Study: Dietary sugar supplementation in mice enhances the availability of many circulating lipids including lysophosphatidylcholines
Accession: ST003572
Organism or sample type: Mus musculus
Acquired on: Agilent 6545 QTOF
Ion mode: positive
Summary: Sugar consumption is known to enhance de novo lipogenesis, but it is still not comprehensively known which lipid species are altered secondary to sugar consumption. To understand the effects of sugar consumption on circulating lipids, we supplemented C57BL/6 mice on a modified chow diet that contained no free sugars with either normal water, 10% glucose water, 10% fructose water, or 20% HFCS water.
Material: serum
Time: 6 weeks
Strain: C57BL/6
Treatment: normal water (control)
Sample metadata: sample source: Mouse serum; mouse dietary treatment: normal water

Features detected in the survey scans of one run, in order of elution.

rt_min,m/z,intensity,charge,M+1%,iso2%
16.63,159.0,9.0e2,-,-,-
16.63,603.5,4.3e2,-,-,-
16.63,773.9,3.3e2,-,-,-
16.63,480.4,3.2e2,-,-,-
16.64,805.6,1.5e3,-,-,-
16.64,749.5,5.3e2,1,74,-
16.64,383.3,4.4e2,-,-,-
16.64,854.6,3.4e2,-,-,-
16.65,596.5,9.3e2,-,-,-
16.65,371.4,7.2e2,-,-,-
16.65,846.6,5.9e2,-,-,-
16.65,811.6,1.2e3,1,32,-
16.65,666.6,7.3e2,-,-,-
16.65,818.6,7.3e2,-,-,-
16.65,915.5,3.4e2,-,-,-
16.65,662.5,3.2e2,-,-,-
16.66,256.3,1.4e3,-,-,-
16.66,788.5,8.5e2,1,80,-
16.66,818.6,8.3e2,-,-,-
16.66,1454.9,6.4e2,1,73,-
16.66,776.6,2.7e2,-,-,-
16.67,284.3,8.3e2,-,-,-
16.67,1476.9,4.8e2,1,81,-
16.67,469.4,4.0e2,-,-,-
16.67,385.3,3.8e2,-,-,-
16.67,739.5,3.7e2,-,-,-
16.68,832.6,1.6e3,-,-,-
16.68,667.6,4.2e2,-,-,-
16.69,788.6,7.1e2,-,-,-
16.69,570.5,2.8e2,-,-,-
16.69,501.4,2.8e2,-,-,-
16.70,738.5,6.5e2,-,-,-
16.70,746.6,6.1e2,-,-,-
16.70,569.5,4.4e2,-,-,-
16.70,635.5,3.2e2,-,-,-
16.70,535.4,2.9e2,-,-,-
16.73,616.5,5.7e2,-,-,-
16.73,515.4,4.1e2,-,-,-
16.73,982.5,3.3e2,-,-,-
16.74,668.6,3.3e2,-,-,-
16.75,358.3,4.3e2,-,-,-
16.79,818.6,9.5e2,1,49,-
16.81,818.6,7.9e2,-,-,-
16.81,849.6,3.7e2,-,-,-
16.83,792.5,1.5e3,-,-,-
16.83,835.6,6.8e2,1,43,-
16.84,788.6,5.6e2,1,65,-
16.84,990.4,2.9e2,-,-,-
16.84,581.4,2.8e2,-,-,-
16.85,445.4,4.2e2,-,-,-
16.85,936.6,3.6e2,-,-,-
16.85,968.5,2.8e2,-,-,-
16.85,742.5,5.4e2,-,-,-
16.85,430.4,4.5e2,-,-,-
16.85,860.5,3.6e2,-,-,-
16.86,796.6,1.6e3,1,51,-
16.86,750.5,9.7e2,-,-,-
16.86,511.4,3.1e2,-,-,-
16.86,946.5,3.0e2,-,-,-
16.87,469.4,4.2e2,-,-,-
16.89,484.4,4.1e2,-,-,-
16.89,716.4,3.6e2,-,-,-
16.90,793.6,3.2e2,-,-,-
16.93,220.9,9.2e2,-,-,-
16.93,202.9,3.2e2,-,-,-
16.94,242.9,1.1e3,-,-,-
16.94,792.6,5.4e2,-,-,-
16.95,685.5,4.1e2,-,-,-
16.97,264.9,6.3e2,-,-,-
16.98,774.5,1.6e3,1,53,-
16.99,629.6,3.8e2,-,-,-
17.00,704.5,3.9e2,-,-,-
17.00,501.4,3.1e2,-,-,-
17.02,486.4,1.2e3,1,32,-
17.03,793.6,5.4e2,-,-,-
17.03,761.5,3.5e2,-,-,-
17.04,304.3,4.8e2,-,-,-
17.04,660.5,4.2e2,-,-,-
17.04,672.4,3.1e2,-,-,-
17.05,924.3,1.3e3,1,75,-
17.05,766.6,9.2e2,1,57,-
17.05,794.5,8.2e2,-,-,-
17.05,1215.8,6.3e2,1,94,-
17.05,686.6,5.1e2,-,-,-
17.05,212.2,3.4e2,-,-,-
17.06,563.6,7.6e2,1,46,-
17.06,509.5,5.8e2,-,-,-
17.06,1199.8,5.4e2,1,77,-
17.06,590.6,3.3e2,-,-,-
17.07,792.6,9.3e2,1,63,-
17.07,597.5,8.0e2,-,-,-
17.07,263.2,7.7e2,-,-,-
17.07,346.3,5.8e2,-,-,-
17.07,797.6,5.2e2,-,-,-
17.07,818.6,4.2e2,-,-,-
17.07,928.3,3.7e2,-,-,-
17.07,371.3,3.5e2,-,-,-
17.07,744.6,3.3e2,-,-,-
17.07,788.6,3.1e2,-,-,-
17.08,807.6,1.1e3,-,-,-
17.08,790.6,1.0e3,-,-,-
17.08,370.4,7.0e2,-,-,-
17.08,730.5,7.0e2,1,46,-
17.08,156.1,5.6e2,-,-,-
17.08,566.6,4.7e2,-,-,-
17.08,247.2,4.0e2,-,-,-
17.08,445.4,3.8e2,-,-,-
17.08,367.3,3.7e2,-,-,-
17.08,754.6,3.5e2,-,-,-
17.08,483.4,3.3e2,-,-,-
17.09,339.3,1.0e3,-,-,-
17.09,198.2,5.2e2,-,-,-
17.09,556.5,4.5e2,-,-,-
17.09,735.5,3.8e2,-,-,-
17.09,754.6,2.8e2,-,-,-
17.09,265.3,1.1e3,-,-,-
17.09,524.5,3.9e2,-,-,-
17.09,427.4,3.8e2,-,-,-
17.09,632.6,3.5e2,-,-,-
17.09,864.5,3.0e2,-,-,-
17.10,832.6,6.8e2,1,52,-
17.10,791.6,6.4e2,-,-,-
17.10,778.6,5.0e2,-,-,-
17.10,391.3,4.5e2,-,-,-
17.10,818.6,4.4e2,-,-,-
17.10,716.4,3.9e2,-,-,-
17.10,228.2,3.7e2,-,-,-
17.10,752.6,3.4e2,-,-,-
17.11,742.6,1.7e3,1,54,-
17.11,798.6,6.6e2,-,-,-
17.11,766.6,6.3e2,-,-,-
17.11,383.3,5.9e2,-,-,-
17.11,781.6,5.6e2,1,59,-
17.12,808.6,1.2e3,1,47,-
17.12,857.1,8.3e2,-,-,-
17.12,816.6,6.8e2,1,59,-
17.12,285.3,4.5e2,-,-,-
17.12,652.6,3.7e2,-,-,-
17.12,820.5,3.1e2,-,-,-
17.12,506.5,3.0e2,-,-,-
17.13,780.6,1.6e3,1,44,21
17.13,1032.5,8.2e2,-,-,-
17.13,777.6,7.8e2,-,-,-
17.13,787.6,3.4e2,-,-,-
17.13,505.4,3.2e2,-,-,-
17.14,872.6,1.6e3,1,50,26
17.14,878.6,1.1e3,1,46,-
17.14,914.5,7.2e2,1,79,-
17.14,753.6,5.4e2,-,-,-
17.14,776.6,4.1e2,-,-,-
17.14,656.5,3.8e2,-,-,-
17.14,924.6,1.9e3,-,-,-
17.14,942.6,7.7e2,-,-,-
17.14,1054.5,6.7e2,1,68,-
17.14,1669.2,4.4e2,-,-,-
17.15,892.7,1.3e3,1,59,-
17.15,798.6,7.0e2,1,57,-
17.15,1076.5,4.2e2,-,-,-
17.15,603.5,3.1e2,-,-,-
17.17,925.6,1.1e3,1,26,-
17.17,860.6,6.5e2,-,-,-
17.17,1033.6,4.8e2,-,-,-
17.17,440.4,4.2e2,-,-,-
17.18,992.6,5.4e2,1,63,-
17.18,820.6,5.3e2,-,-,-
17.18,943.6,3.1e2,-,-,-
17.18,880.7,2.7e2,-,-,-
17.18,941.6,1.6e3,-,-,-
17.21,746.5,1.7e3,1,42,-
17.21,757.6,5.3e2,-,-,-
17.23,634.5,7.9e2,-,-,-
17.23,595.4,4.5e2,-,-,-
17.23,820.6,3.8e2,-,-,-
17.23,709.5,3.5e2,-,-,-
17.24,756.6,9.2e2,-,-,-
17.24,283.3,8.0e2,-,-,-
17.24,677.5,7.5e2,1,51,-
17.24,547.4,5.8e2,-,-,-
17.25,634.5,7.8e2,1,57,-
17.26,694.5,8.1e2,1,45,-
17.26,708.5,5.6e2,-,-,-
17.26,569.4,5.3e2,-,-,-
17.28,744.6,9.6e2,-,-,-
17.28,264.9,5.7e2,-,-,-
17.28,346.3,5.5e2,-,-,-
17.28,199.0,5.2e2,-,-,-
17.28,766.6,4.1e2,-,-,-
17.28,750.5,1.2e3,-,-,-
17.30,665.6,5.3e2,-,-,-
17.30,936.6,3.3e2,-,-,-
17.31,760.5,4.9e2,-,-,-
17.32,582.5,1.0e3,1,56,-
17.32,650.6,5.3e2,-,-,-
17.32,745.6,4.5e2,-,-,-
17.32,651.6,4.4e2,-,-,-
17.32,530.4,3.6e2,-,-,-
17.33,617.5,4.2e2,-,-,-
17.35,1002.5,4.4e2,-,-,-
17.35,980.5,4.4e2,-,-,-
17.36,484.4,4.3e2,-,-,-
